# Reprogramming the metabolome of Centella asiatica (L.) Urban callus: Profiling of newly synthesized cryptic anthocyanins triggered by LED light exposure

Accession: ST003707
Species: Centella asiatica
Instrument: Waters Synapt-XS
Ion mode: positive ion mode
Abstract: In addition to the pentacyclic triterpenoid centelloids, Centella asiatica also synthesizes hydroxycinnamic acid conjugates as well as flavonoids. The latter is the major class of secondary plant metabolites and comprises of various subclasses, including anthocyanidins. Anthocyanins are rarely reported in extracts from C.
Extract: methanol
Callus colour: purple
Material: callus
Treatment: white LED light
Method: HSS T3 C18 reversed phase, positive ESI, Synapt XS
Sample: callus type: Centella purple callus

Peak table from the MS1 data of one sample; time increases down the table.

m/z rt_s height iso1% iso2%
280.116 741 2.9e2 - -
297.260 741 2.3e2 - -
198.202 742 2.8e2 - -
214.268 742 3.3e2 - -
174.144 742 2.3e2 - -
224.152 742 2.3e2 - -
332.301 743 2.3e2 - -
229.159 743 2.6e2 - -
224.152 743 2.3e2 - -
337.257 744 2.2e2 - -
248.187 745 2.4e2 - -
353.254 745 2.3e2 - -
311.243 745 3.0e2 - -
313.261 746 3.4e2 - -
353.259 746 2.5e2 - -
342.125 747 2.7e2 - -
280.113 747 2.7e2 - -
240.251 748 6.9e2 - -
359.265 749 2.7e2 - -
248.190 749 3.0e2 - -
224.146 749 4.1e2 - -
194.134 751 3.1e2 - -
260.187 752 3.0e2 - -
248.188 752 2.7e2 - -
359.269 753 4.0e2 - -
297.263 753 2.5e2 - -
171.163 753 4.2e2 - -
166.113 756 2.6e2 - -
337.260 756 2.4e2 - -
187.141 758 4.0e2 - -
319.247 758 2.2e2 - -
280.283 759 5.4e2 - -
199.196 759 2.8e2 - -
298.296 759 7.4e2 - -
280.286 759 4.8e2 - -
174.142 760 2.5e2 - -
359.268 761 3.7e2 - -
443.271 761 6.8e2 39 -
194.134 763 3.0e2 - -
295.248 763 2.5e2 - -
362.317 764 2.8e2 - -
199.194 764 2.3e2 - -
743.403 764 5.3e2 - -
224.146 765 4.7e2 - -
337.257 765 2.3e2 - -
744.406 765 2.6e2 - -
298.296 766 3.6e2 - -
187.141 766 3.4e2 - -
316.308 768 2.9e2 - -
187.142 768 2.8e2 - -
337.260 769 2.2e2 - -
194.130 769 2.4e2 - -
199.197 769 2.2e2 - -
248.188 770 3.7e2 - -
319.245 770 2.2e2 - -
359.268 770 3.4e2 - -
337.255 770 2.7e2 - -
229.155 771 2.7e2 - -
367.274 772 3.3e2 - -
174.142 772 2.6e2 - -
300.303 773 2.5e2 - -
370.286 773 2.3e2 - -
177.068 773 2.2e2 - -
199.196 773 2.5e2 - -
370.280 773 2.5e2 - -
359.263 774 4.0e2 30 -
319.251 774 2.2e2 - -
248.190 774 3.9e2 - -
362.309 775 2.2e2 - -
242.304 775 2.8e2 - -
282.301 775 5.4e2 - -
300.312 775 5.2e2 29 -
166.110 776 3.0e2 - -
359.276 776 2.6e2 - -
280.115 776 2.6e2 - -
230.160 776 2.4e2 - -
414.310 777 2.3e2 - -
297.266 777 2.3e2 - -
354.313 778 5.3e2 - -
199.197 778 3.0e2 - -
359.266 778 4.4e2 - -
229.159 779 3.0e2 - -
248.192 779 3.0e2 - -
170.109 779 2.3e2 - -
319.245 779 2.4e2 - -
280.119 779 3.3e2 - -
166.115 779 2.2e2 - -
224.146 780 4.3e2 - -
199.193 780 2.2e2 - -
225.149 781 2.3e2 - -
174.139 782 3.8e2 - -
229.157 782 2.7e2 - -
280.114 782 2.3e2 - -
165.127 783 4.8e2 - -
342.128 783 2.3e2 - -
170.111 783 2.3e2 - -
166.110 783 3.2e2 - -
158.167 784 2.6e2 - -
229.159 784 2.9e2 - -
242.303 784 2.4e2 - -
